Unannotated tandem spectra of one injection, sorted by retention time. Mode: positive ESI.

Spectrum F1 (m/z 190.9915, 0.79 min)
98.9563 <16> 126.9908 <9> 139.9808 <34> 144.9577 <14> 149.9673 <24> 166.9834 <14> 167.9765 <100> 168.0035 <12> 188.9879 <9> 190.9928 <12>

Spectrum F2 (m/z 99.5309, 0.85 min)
88.0321 <12> 97.0277 <100>

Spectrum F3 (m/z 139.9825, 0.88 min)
80.9442 <10> 82.0285 <9> 97.9605 <9> 116.9663 <50> 117.9652 <20> 119.0322 <11> 121.0281 <30> 121.9713 <15> 133.9838 <10> 139.9825 <100>

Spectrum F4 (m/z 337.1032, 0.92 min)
173.0464 <33> 239.9316 <29> 266.0022 <31> 277.9834 <35> 283.0500 <28> 297.0433 <37> 304.9282 <31> 309.0218 <51> 311.0397 <30> 337.1033 <100>

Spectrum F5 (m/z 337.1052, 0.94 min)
89.0630 <25> 169.0428 <20> 200.0092 <21> 209.9658 <21> 212.9871 <20> 254.0955 <22> 279.0730 <23> 290.0275 <23> 309.0292 <43> 337.1032 <100>

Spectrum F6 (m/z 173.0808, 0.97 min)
101.0585 <67> 109.1034 <65> 122.0117 <76> 132.0030 <100> 140.0202 <62> 144.9610 <62> 149.9368 <62> 160.0718 <71> 161.0417 <67> 173.0776 <80>

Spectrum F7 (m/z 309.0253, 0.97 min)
82.0247 <26> 125.0967 <27> 130.0867 <26> 151.0952 <28> 161.0947 <25> 205.0037 <29> 280.1461 <25> 284.1096 <34> 307.0206 <26> 309.0232 <100>

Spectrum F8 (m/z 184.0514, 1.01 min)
97.9681 <53> 113.9648 <52> 125.9840 <47> 131.0194 <58> 131.9727 <51> 141.9570 <100> 143.9955 <70> 159.9674 <96> 161.0350 <65> 161.9711 <58>

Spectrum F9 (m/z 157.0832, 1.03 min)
96.0138 <35> 103.9180 <14> 106.9906 <3> 115.9650 <31> 125.0004 <19> 128.0687 <15> 149.9700 <35> 157.0823 <100>

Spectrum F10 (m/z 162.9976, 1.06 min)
102.0900 <23> 113.9699 <41> 121.9738 <45> 131.9728 <100> 139.9816 <81> 140.9812 <37> 153.0685 <49> 154.9907 <42> 158.9964 <36> 163.0014 <66>

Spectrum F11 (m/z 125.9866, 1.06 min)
77.0137 <100> 84.9591 <71>

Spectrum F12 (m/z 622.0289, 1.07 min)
267.0359 <35> 321.0730 <40> 333.9389 <33> 367.2075 <36> 393.9919 <33> 417.2295 <39> 432.4652 <41> 479.1891 <34> 500.4897 <38> 622.0309 <100>

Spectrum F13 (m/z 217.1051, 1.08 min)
99.0397 <19> 125.9851 <20> 170.0369 <21> 173.0863 <18> 175.9312 <20> 179.0031 <18> 194.9426 <31> 195.0496 <19> 207.0462 <20> 217.1057 <100>

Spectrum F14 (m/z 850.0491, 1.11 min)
245.9350 <38> 258.9678 <36> 465.4796 <37> 684.6324 <37> 693.9969 <38> 708.1735 <36> 774.9951 <41> 808.0036 <100> 834.1143 <45> 850.0419 <52>

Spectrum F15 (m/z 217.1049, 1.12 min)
87.0445 <25> 125.9852 <22> 135.0605 <26> 159.0066 <33> 176.9334 <27> 183.1062 <25> 184.0848 <28> 205.1369 <22> 212.9757 <22> 217.1050 <100>

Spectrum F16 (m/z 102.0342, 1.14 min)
79.0192 <77> 79.0721 <4> 84.9597 <89> 88.0234 <100> 89.0216 <32> 91.0268 <26> 97.0278 <37> 100.0349 <39>

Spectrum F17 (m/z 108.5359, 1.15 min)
87.0035 <16> 88.0227 <78> 96.0178 <74> 98.0369 <100>

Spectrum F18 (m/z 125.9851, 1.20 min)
84.8693 <38> 84.9591 <100> 102.9739 <48> 109.0614 <55> 114.0214 <68> 116.9629 <30>

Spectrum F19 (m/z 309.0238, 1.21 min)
152.9628 <32> 153.0661 <32> 153.0907 <39> 247.9868 <32> 249.0940 <35> 265.9991 <35> 267.8116 <34> 291.9199 <32> 307.2319 <32> 309.0227 <100>

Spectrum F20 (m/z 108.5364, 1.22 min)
96.0122 <24> 97.0284 <100> 98.0154 <24> 98.1021 <15> 99.0140 <32> 106.0327 <51>

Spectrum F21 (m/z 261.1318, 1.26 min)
121.0359 <26> 139.0391 <25> 162.9974 <24> 203.0491 <22> 215.0086 <25> 224.0130 <24> 233.9314 <32> 234.1261 <24> 239.0680 <21> 261.1295 <100>

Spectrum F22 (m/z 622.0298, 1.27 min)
227.9344 <42> 270.0028 <24> 349.9637 <26> 350.9432 <23> 455.9787 <22> 475.9976 <20> 477.9981 <34> 485.0965 <22> 494.5304 <28> 622.0367 <100>

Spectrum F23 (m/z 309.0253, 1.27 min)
165.0549 <50> 173.0813 <54> 186.0756 <49> 247.9847 <44> 251.0640 <42> 282.0555 <48> 292.2635 <46> 307.1158 <40> 307.1592 <41> 309.0239 <100>

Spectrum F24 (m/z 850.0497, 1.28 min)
462.9225 <31> 510.0766 <32> 566.9772 <47> 595.5678 <33> 637.3582 <31> 716.2546 <48> 729.1302 <31> 744.7170 <41> 808.0024 <100> 850.0450 <45>

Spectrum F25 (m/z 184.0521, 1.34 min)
97.9700 <27> 98.9689 <16> 131.0193 <26> 141.9596 <100> 141.9767 <29> 142.9670 <17> 143.9615 <26> 159.9702 <66> 164.0481 <21> 173.0557 <16>

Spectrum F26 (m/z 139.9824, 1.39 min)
97.9607 <10> 98.9547 <16> 107.0180 <8> 109.0286 <9> 115.9727 <8> 116.9658 <20> 121.0283 <14> 122.9755 <9> 130.0300 <8> 139.9827 <100>

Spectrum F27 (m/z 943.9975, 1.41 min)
509.3822 <19> 569.4810 <19> 597.4388 <18> 609.3796 <18> 643.8915 <20> 683.2357 <20> 690.6927 <22> 717.4435 <18> 768.3586 <19> 944.0001 <100>

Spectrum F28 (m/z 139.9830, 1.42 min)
82.0277 <28> 95.9716 <16> 98.9530 <32> 98.9866 <16> 115.9678 <18> 116.9665 <37> 121.0308 <11> 121.9692 <25> 122.0358 <12> 139.9816 <100>

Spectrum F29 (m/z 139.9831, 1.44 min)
80.9428 <9> 86.9537 <10> 98.9539 <18> 101.9858 <14> 116.9666 <39> 121.0270 <23> 121.0449 <10> 121.9697 <16> 126.0590 <11> 139.9820 <100>

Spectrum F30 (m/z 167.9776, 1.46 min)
108.0445 <24> 116.9667 <27> 126.9704 <21> 127.9500 <21> 139.0992 <20> 139.9805 <26> 144.9656 <24> 149.9707 <21> 154.9712 <20> 167.9769 <100>

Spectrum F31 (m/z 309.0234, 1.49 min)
82.0264 <32> 97.9919 <26> 224.9039 <26> 268.0007 <28> 278.0827 <27> 280.1521 <34> 287.0324 <40> 307.1219 <38> 307.1557 <27> 309.0271 <100>

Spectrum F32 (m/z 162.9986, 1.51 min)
101.0584 <22> 121.9720 <17> 125.9653 <23> 125.9876 <32> 130.0117 <19> 139.9828 <100> 149.9853 <28> 151.0414 <27> 151.0659 <20> 161.0011 <30>

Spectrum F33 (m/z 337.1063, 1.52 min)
191.0241 <67> 192.9456 <64> 201.0827 <63> 229.0829 <74> 266.1006 <68> 309.0242 <100> 319.2812 <67> 331.2172 <69> 335.2166 <69> 337.1093 <89>

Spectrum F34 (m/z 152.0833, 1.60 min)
82.0128 <45> 102.0099 <41> 106.9931 <33> 110.0125 <66> 115.9568 <48> 129.9979 <71> 133.9630 <17> 135.1045 <100> 150.0801 <66>

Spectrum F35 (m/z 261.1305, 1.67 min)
121.0252 <67> 139.0419 <48> 188.1099 <44> 219.0862 <37> 232.1320 <41> 234.0747 <46> 239.0683 <41> 239.1821 <46> 246.0257 <40> 261.1340 <100>

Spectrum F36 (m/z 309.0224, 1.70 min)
161.0972 <24> 205.0178 <21> 225.1012 <26> 248.0416 <30> 251.0707 <22> 266.0422 <21> 291.0214 <20> 292.0092 <36> 307.1808 <23> 309.0238 <100>

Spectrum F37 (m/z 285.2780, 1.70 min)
85.1006 <92> 99.1132 <86> 137.9925 <92> 173.0764 <77> 198.0046 <88> 227.1851 <80> 261.2804 <78> 261.9493 <77> 263.8545 <100> 266.2630 <74>

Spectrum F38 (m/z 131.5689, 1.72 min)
78.9964 <32> 79.1060 <4> 84.9593 <42> 97.0261 <50> 97.9920 <51> 100.0336 <53> 113.9627 <100> 116.9954 <50> 118.0343 <48> 119.0083 <49>

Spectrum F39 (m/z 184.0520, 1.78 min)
97.9671 <54> 105.0341 <31> 108.0528 <31> 125.9853 <37> 131.0178 <41> 131.9736 <43> 141.9599 <82> 159.9691 <100> 172.9663 <31> 173.0457 <42>

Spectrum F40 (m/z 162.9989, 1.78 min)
84.9575 <46> 114.9699 <46> 116.0018 <30> 118.9367 <53> 139.9809 <100> 140.0270 <38> 140.9867 <47> 155.0900 <38> 159.0393 <42> 162.9976 <47>

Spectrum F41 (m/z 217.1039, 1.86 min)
131.0133 <23> 134.0138 <21> 137.0179 <25> 143.9908 <18> 155.1100 <25> 194.9410 <24> 194.9715 <21> 205.1372 <28> 212.9570 <25> 217.1041 <100>

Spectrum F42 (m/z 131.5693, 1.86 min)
86.0938 <31> 88.0138 <57> 97.9173 <9> 104.9995 <16> 112.9663 <35> 113.9447 <48> 113.9646 <100> 114.0530 <8> 114.9891 <40> 124.9965 <17>

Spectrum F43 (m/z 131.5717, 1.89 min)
86.0956 <42> 89.0557 <37> 99.0378 <28> 113.9641 <100> 116.0018 <12> 121.0361 <64> 129.0634 <63>

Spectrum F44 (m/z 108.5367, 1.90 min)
87.0057 <73> 88.0174 <100> 90.9437 <80> 97.0261 <91> 99.0656 <8> 106.0329 <91> 107.0199 <81>

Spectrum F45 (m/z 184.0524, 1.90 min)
97.9703 <63> 113.9613 <48> 140.0200 <55> 141.9581 <75> 143.9946 <49> 152.0301 <35> 156.9800 <36> 159.9699 <100> 170.0383 <51> 173.0459 <47>

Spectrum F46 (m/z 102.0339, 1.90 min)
79.0180 <100> 79.0618 <2> 84.9624 <30> 88.0232 <76> 88.0883 <3> 91.0253 <15> 97.0291 <27> 100.0270 <13>

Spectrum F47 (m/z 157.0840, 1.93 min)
100.0297 <45> 106.9921 <43> 113.9681 <50> 116.9762 <47> 121.0275 <33> 128.9529 <43> 133.9816 <68> 142.9835 <55> 143.9813 <38> 157.0844 <100>

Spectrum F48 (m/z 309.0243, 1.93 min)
134.9360 <26> 147.0777 <24> 162.0625 <28> 215.0296 <24> 249.1512 <23> 251.0062 <32> 251.0692 <27> 251.1417 <22> 252.0752 <23> 309.0248 <100>

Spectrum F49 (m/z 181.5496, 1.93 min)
95.0544 <26> 97.9654 <30> 105.0322 <29> 113.9622 <47> 115.9798 <24> 141.9589 <100> 146.0211 <27> 159.9686 <67> 165.0884 <28> 177.9816 <37>

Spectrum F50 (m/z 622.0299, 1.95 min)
237.9385 <24> 280.7117 <27> 333.8853 <21> 353.9519 <21> 392.9162 <31> 393.9810 <30> 402.9621 <20> 414.1660 <35> 579.4538 <22> 622.0328 <100>

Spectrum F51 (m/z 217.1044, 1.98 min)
107.0116 <43> 129.9752 <34> 157.0795 <41> 176.9291 <47> 179.9915 <41> 184.0525 <48> 194.9442 <100> 200.0292 <36> 207.1236 <47> 217.1076 <85>

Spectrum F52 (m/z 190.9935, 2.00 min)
116.9652 <20> 119.0474 <34> 126.9489 <18> 139.9812 <19> 149.9705 <21> 153.0958 <16> 166.9794 <28> 167.9761 <100> 172.9924 <17> 190.9938 <23>

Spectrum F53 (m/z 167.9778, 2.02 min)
98.9560 <14> 125.9873 <21> 126.9713 <16> 128.0209 <17> 144.9595 <26> 149.9685 <24> 151.0168 <18> 151.0926 <16> 165.8272 <14> 167.9766 <100>

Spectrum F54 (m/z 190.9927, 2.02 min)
104.0156 <15> 119.0489 <19> 126.9467 <21> 130.0840 <14> 139.9816 <16> 144.9625 <18> 149.9661 <30> 167.0610 <12> 167.9764 <100> 168.9750 <14>

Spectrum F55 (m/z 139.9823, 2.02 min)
84.9647 <14> 93.0681 <12> 98.9546 <15> 99.9580 <10> 115.9727 <10> 116.9667 <50> 121.0295 <10> 121.9742 <10> 137.9852 <9> 139.9829 <100>

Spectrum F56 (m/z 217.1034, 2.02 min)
129.9775 <38> 153.0909 <40> 158.0579 <49> 161.9964 <45> 176.9344 <41> 184.0471 <43> 190.0837 <46> 191.0636 <50> 207.0550 <58> 217.1056 <100>

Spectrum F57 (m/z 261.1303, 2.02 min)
97.9922 <22> 116.0039 <22> 143.9954 <23> 154.9266 <18> 163.0432 <20> 203.0408 <19> 220.0228 <17> 230.1800 <25> 242.9882 <18> 261.1297 <100>

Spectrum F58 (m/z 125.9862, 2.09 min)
82.9787 <50> 84.9603 <100> 98.9525 <42> 102.9707 <65> 108.9596 <47> 115.0249 <59> 116.9563 <37>

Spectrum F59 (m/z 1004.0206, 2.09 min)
310.0223 <18> 435.1108 <15> 443.9933 <23> 533.7011 <18> 625.6455 <15> 733.5964 <16> 753.3559 <19> 857.1223 <16> 943.9857 <100> 945.0158 <52>

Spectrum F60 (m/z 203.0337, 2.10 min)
134.0409 <69> 143.9958 <100> 145.0132 <55> 150.9773 <50> 162.0031 <49> 166.9373 <53> 180.0257 <65> 182.0534 <51> 183.0258 <64> 185.1190 <61>

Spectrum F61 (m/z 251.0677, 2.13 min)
176.9287 <55> 179.1039 <43> 192.0482 <45> 210.9952 <64> 212.0130 <100> 227.9998 <63> 230.1574 <51> 233.1137 <48> 234.0404 <45> 251.0655 <57>

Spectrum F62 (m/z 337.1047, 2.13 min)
162.9996 <37> 165.0698 <36> 230.0880 <34> 254.9039 <33> 270.0119 <33> 291.0811 <34> 309.0231 <67> 310.0222 <77> 335.0293 <34> 337.1028 <100>

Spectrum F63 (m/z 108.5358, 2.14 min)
96.5094 <19> 97.0278 <42> 97.5117 <22> 97.5257 <26> 98.5115 <100> 99.0098 <7> 99.5248 <17> 106.3521 <8>

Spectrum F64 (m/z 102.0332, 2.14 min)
79.0171 <59> 84.9572 <7> 88.0231 <100> 88.1085 <3> 89.0179 <8> 91.0269 <6> 97.0293 <34> 98.0310 <6> 99.9180 <3>

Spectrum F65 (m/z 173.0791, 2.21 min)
94.9958 <59> 114.0898 <52> 131.9352 <62> 135.0833 <64> 144.9581 <100> 150.0101 <58> 151.0409 <60> 156.1412 <50> 161.0308 <45> 161.0914 <63>

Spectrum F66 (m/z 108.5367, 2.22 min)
87.0054 <100> 88.0209 <90> 90.9454 <54> 96.0101 <27> 97.0317 <73> 98.0075 <94>

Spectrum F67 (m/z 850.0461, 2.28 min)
164.9600 <22> 324.9316 <19> 498.4008 <20> 517.9363 <21> 653.5805 <19> 664.5901 <23> 677.0050 <24> 774.0028 <19> 807.9865 <100> 850.0518 <31>

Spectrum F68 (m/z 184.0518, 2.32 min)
101.9536 <30> 117.9801 <26> 122.0126 <28> 141.9590 <43> 143.9974 <24> 152.0275 <28> 159.9711 <100> 161.0009 <24> 162.0054 <54> 173.0464 <27>

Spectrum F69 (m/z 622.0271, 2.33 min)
245.9381 <36> 246.9150 <18> 417.8922 <24> 422.0562 <18> 456.0056 <24> 477.9839 <20> 516.2375 <28> 540.0139 <34> 567.9573 <19> 622.0282 <100>

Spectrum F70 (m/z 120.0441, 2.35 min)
79.0157 <89> 94.0700 <7> 97.0271 <100> 97.9912 <90> 101.9495 <71> 106.1187 <24> 111.0240 <97> 113.9741 <46>

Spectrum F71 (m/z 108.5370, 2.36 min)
87.0047 <100> 87.0426 <6> 94.9766 <46> 96.0063 <44> 97.0279 <81> 98.0135 <86> 98.9566 <54> 100.8505 <30>

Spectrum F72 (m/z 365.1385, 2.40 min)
165.0729 <68> 232.0804 <77> 239.0806 <69> 245.9134 <68> 251.0847 <80> 255.0127 <73> 309.0228 <79> 319.0271 <100> 320.9952 <69> 324.0338 <80>

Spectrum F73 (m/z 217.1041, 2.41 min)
122.0115 <23> 123.0414 <25> 144.0003 <30> 151.9444 <24> 162.0776 <53> 173.0475 <27> 176.9901 <24> 193.0006 <21> 211.9646 <22> 217.1069 <100>

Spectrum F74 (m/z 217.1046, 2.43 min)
121.0995 <21> 131.0178 <26> 143.0379 <24> 151.0256 <22> 158.0843 <32> 158.9967 <24> 166.1116 <22> 176.0919 <35> 194.9416 <23> 217.1059 <100>

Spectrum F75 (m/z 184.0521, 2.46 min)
97.9676 <46> 105.0319 <46> 111.1204 <47> 123.9670 <53> 141.9583 <100> 141.9751 <64> 159.9705 <82> 162.0077 <50> 173.0451 <72> 182.0455 <52>

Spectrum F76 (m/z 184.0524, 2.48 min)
101.9515 <35> 122.0132 <33> 141.9565 <98> 141.9755 <37> 159.9721 <100> 160.0209 <33> 160.9755 <34> 161.9709 <38> 162.0058 <63> 173.0418 <57>

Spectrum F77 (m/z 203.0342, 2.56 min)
84.9572 <50> 116.9757 <100> 126.0452 <48> 143.9970 <72> 161.9606 <48> 162.9989 <68> 177.9722 <50> 180.0189 <50> 180.1137 <50> 184.1060 <52>

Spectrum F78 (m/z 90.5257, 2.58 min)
76.5171 <32> 79.0195 <32> 85.5188 <12> 88.0022 <24> 88.0223 <100> 88.5252 <22>

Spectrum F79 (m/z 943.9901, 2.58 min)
169.1252 <25> 252.1212 <38> 308.8784 <37> 321.2363 <25> 432.9400 <26> 493.8613 <37> 589.3714 <30> 635.0392 <27> 719.9924 <27> 943.9925 <100>

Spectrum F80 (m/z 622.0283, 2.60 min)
274.9277 <24> 296.9443 <25> 361.9320 <25> 386.0089 <23> 398.9950 <25> 478.9879 <27> 513.3624 <29> 558.0113 <24> 601.7484 <24> 622.0309 <100>

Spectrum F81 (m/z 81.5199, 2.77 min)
79.0169 <100>

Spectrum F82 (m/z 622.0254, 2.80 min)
249.9035 <21> 338.9487 <20> 388.2110 <23> 390.4549 <22> 455.9190 <21> 475.9683 <22> 491.8746 <23> 506.9630 <21> 510.9460 <26> 622.0215 <100>

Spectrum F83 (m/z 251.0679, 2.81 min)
123.1158 <46> 139.0383 <55> 139.9817 <46> 167.9481 <46> 169.9768 <50> 188.9772 <59> 200.0201 <52> 206.0142 <42> 228.9161 <54> 232.0704 <100>

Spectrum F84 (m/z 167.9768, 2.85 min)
84.9585 <24> 125.9848 <71> 126.9587 <24> 139.0495 <24> 139.9866 <31> 144.9628 <48> 151.0981 <25> 155.9845 <27> 162.0034 <39> 167.9781 <100>

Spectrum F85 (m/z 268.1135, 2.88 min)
84.9570 <41> 178.9972 <42> 195.0822 <47> 198.9501 <43> 208.9753 <43> 216.1113 <54> 229.0813 <75> 257.0649 <47> 266.0713 <72> 268.1169 <100>

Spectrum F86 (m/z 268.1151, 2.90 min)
87.0442 <40> 101.0619 <55> 167.9559 <41> 172.0960 <55> 186.1102 <100> 227.9876 <34> 244.8847 <43> 244.9656 <40> 255.0276 <43> 257.0637 <35>

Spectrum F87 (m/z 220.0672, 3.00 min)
139.0351 <41> 151.0356 <31> 162.0057 <32> 176.0276 <39> 177.9866 <40> 183.9572 <56> 189.1054 <57> 195.0376 <36> 197.9444 <32> 220.0674 <100>

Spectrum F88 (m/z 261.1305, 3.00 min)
89.0646 <19> 185.0942 <24> 190.9691 <27> 192.9663 <19> 209.0096 <20> 210.0514 <30> 215.9766 <20> 221.0403 <20> 223.1499 <23> 261.1318 <100>

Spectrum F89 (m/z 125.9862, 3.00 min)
84.9582 <100> 115.0268 <51> 118.8818 <5>

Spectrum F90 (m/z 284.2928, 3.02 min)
97.0607 <100> 105.0314 <49> 152.0782 <54> 158.9606 <66> 177.0234 <54> 177.1134 <54> 206.9738 <57> 211.1247 <53> 240.1564 <55> 267.1504 <55>

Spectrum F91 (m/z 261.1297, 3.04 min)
121.0245 <12> 139.0374 <23> 144.0042 <15> 162.0058 <12> 180.0200 <19> 202.1004 <15> 203.0259 <13> 233.0768 <15> 255.8916 <13> 261.1280 <100>

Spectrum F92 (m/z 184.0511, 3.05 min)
97.9687 <48> 141.9548 <35> 151.0394 <34> 152.0271 <36> 159.9687 <100> 162.0099 <28> 163.0094 <30> 163.1338 <29> 170.9917 <30> 181.0270 <30>

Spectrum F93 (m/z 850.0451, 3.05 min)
173.0805 <39> 267.0336 <37> 303.1809 <41> 306.1689 <37> 576.3533 <34> 588.1935 <36> 690.9070 <34> 807.9960 <100> 808.9908 <51> 850.0350 <51>

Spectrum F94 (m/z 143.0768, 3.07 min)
84.9605 <100> 97.9924 <33> 101.9524 <35> 110.0225 <61> 125.0915 <36> 125.9872 <52> 127.0000 <30> 134.0085 <40> 141.0564 <37> 143.0745 <66>

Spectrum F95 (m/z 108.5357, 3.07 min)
86.5053 <13> 97.5158 <57> 98.5129 <100> 98.5791 <8> 98.5947 <3> 98.6737 <12> 99.1008 <7> 104.0376 <38>

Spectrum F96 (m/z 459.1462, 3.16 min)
159.0671 <8> 179.0691 <8> 181.0459 <14> 234.7646 <10> 240.0828 <10> 241.0681 <100> 242.0741 <17> 267.0371 <9> 303.0566 <9> 349.9146 <8>

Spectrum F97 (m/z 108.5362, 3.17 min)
96.0041 <69> 97.0295 <56> 99.9000 <15> 106.0344 <100>

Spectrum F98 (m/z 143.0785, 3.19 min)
82.9422 <53> 84.9578 <37> 113.9630 <80> 118.0508 <44> 118.9945 <49> 120.9807 <49> 124.0240 <63> 124.9535 <60> 125.9871 <100> 132.0689 <53>

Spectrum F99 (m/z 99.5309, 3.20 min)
76.9420 <6> 88.0300 <73> 97.0281 <100>

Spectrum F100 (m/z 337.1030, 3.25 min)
105.0377 <30> 130.0813 <34> 164.0622 <28> 171.1427 <28> 250.0891 <32> 252.9679 <31> 279.9015 <34> 295.0117 <30> 313.1946 <28> 337.1014 <100>

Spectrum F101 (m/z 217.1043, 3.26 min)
149.0097 <50> 153.9648 <40> 157.0466 <40> 158.0723 <40> 158.0998 <53> 161.0357 <58> 171.9890 <36> 181.0139 <40> 192.9693 <39> 217.1045 <100>

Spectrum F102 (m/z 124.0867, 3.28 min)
79.0207 <29> 84.9625 <6> 91.1178 <10> 97.0314 <22> 101.0278 <21> 108.8494 <16> 109.0383 <22> 112.0231 <21> 119.0033 <14> 124.0870 <100>

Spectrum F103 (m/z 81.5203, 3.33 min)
79.0180 <100>

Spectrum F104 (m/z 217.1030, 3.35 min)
79.0243 <27> 115.0057 <28> 134.8915 <22> 158.0798 <25> 168.9856 <23> 185.9611 <23> 193.9705 <20> 194.0480 <29> 199.8683 <23> 217.1064 <100>

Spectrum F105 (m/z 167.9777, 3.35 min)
84.9608 <34> 89.0629 <35> 98.9544 <37> 125.1049 <28> 125.9861 <31> 144.9683 <40> 148.0696 <34> 162.0136 <37> 164.9854 <29> 167.9766 <100>

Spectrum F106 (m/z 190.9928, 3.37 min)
74.8756 <12> 100.0770 <12> 119.0499 <34> 130.0889 <15> 139.9816 <20> 148.9686 <24> 149.9656 <15> 166.9863 <12> 167.9785 <100> 168.9810 <13>

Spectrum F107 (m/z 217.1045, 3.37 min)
131.0014 <30> 174.9955 <32> 177.9801 <32> 180.0096 <43> 184.0439 <37> 190.9366 <27> 194.9381 <47> 203.1025 <28> 213.9454 <38> 217.1052 <100>

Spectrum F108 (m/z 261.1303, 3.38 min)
88.9635 <13> 97.9877 <13> 129.0472 <12> 139.0401 <16> 143.9949 <11> 172.0961 <15> 178.9522 <11> 196.9503 <12> 240.0830 <12> 261.1303 <100>

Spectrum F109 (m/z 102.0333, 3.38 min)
79.0172 <72> 83.9704 <3> 88.0238 <100> 89.0244 <15> 91.0268 <16> 97.0282 <73> 97.0551 <2> 97.0805 <6> 98.0329 <8> 100.0293 <16>

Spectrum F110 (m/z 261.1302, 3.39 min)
135.0809 <15> 139.0424 <36> 186.1143 <20> 193.0218 <17> 202.2109 <15> 203.0547 <14> 222.0024 <14> 227.2377 <21> 230.1662 <14> 261.1308 <100>

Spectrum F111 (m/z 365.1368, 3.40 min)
160.0733 <54> 171.1115 <67> 182.9046 <59> 260.9063 <55> 260.9898 <59> 319.0208 <69> 321.0729 <67> 324.0372 <100> 342.0342 <65> 359.3081 <76>

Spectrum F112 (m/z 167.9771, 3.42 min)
84.9607 <54> 116.9616 <47> 125.0914 <47> 125.9868 <65> 130.9989 <36> 139.0517 <43> 139.9799 <79> 144.0019 <49> 162.0043 <86> 167.9777 <100>

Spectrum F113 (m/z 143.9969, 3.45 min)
84.9590 <100> 84.9754 <44> 96.8592 <36> 97.9935 <33> 102.9691 <61> 122.0175 <91> 125.0581 <42> 125.9862 <58> 142.0902 <38> 143.9946 <88>

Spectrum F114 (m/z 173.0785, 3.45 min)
97.9915 <41> 122.0123 <35> 126.0629 <32> 150.0092 <38> 150.0746 <54> 155.1130 <51> 161.0371 <37> 161.0825 <36> 162.0641 <37> 173.0793 <100>

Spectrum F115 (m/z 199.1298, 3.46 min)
84.9589 <4> 115.9564 <4> 125.9402 <4> 146.0540 <6> 155.9821 <4> 156.1376 <6> 158.9509 <5> 183.1492 <17> 187.0363 <4> 199.1302 <100>

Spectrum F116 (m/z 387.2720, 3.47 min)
167.9739 <15> 199.1341 <21> 205.1307 <100> 206.1309 <32> 207.0543 <20> 225.0909 <15> 237.9834 <15> 242.1420 <15> 345.0782 <15> 348.0985 <15>

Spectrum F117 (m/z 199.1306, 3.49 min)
97.9955 <3> 125.0582 <4> 156.1013 <4> 156.1393 <8> 167.9792 <3> 177.9774 <6> 183.1485 <10> 184.1502 <5> 195.0575 <4> 199.1307 <100>

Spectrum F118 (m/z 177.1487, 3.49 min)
101.0951 <100> 102.0975 <38> 114.9950 <46> 124.0774 <30> 131.0059 <33> 136.0810 <37> 149.0074 <32> 156.0491 <40> 160.9853 <33> 177.1490 <45>

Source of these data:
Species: Pan troglodytes
Acquired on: maXis
Preparation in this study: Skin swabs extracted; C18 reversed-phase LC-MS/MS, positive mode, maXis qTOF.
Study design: Skin swabs from Hadza people and from chimpanzees, plus environmental items such as repellents, were profiled by untargeted LC-MS/MS. The design compares skin of different body sites and species against control blanks.
Material: skin swab
Method: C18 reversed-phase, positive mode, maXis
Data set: Skin of the Hadza - C18-LC-MS/MS Positive Polarity
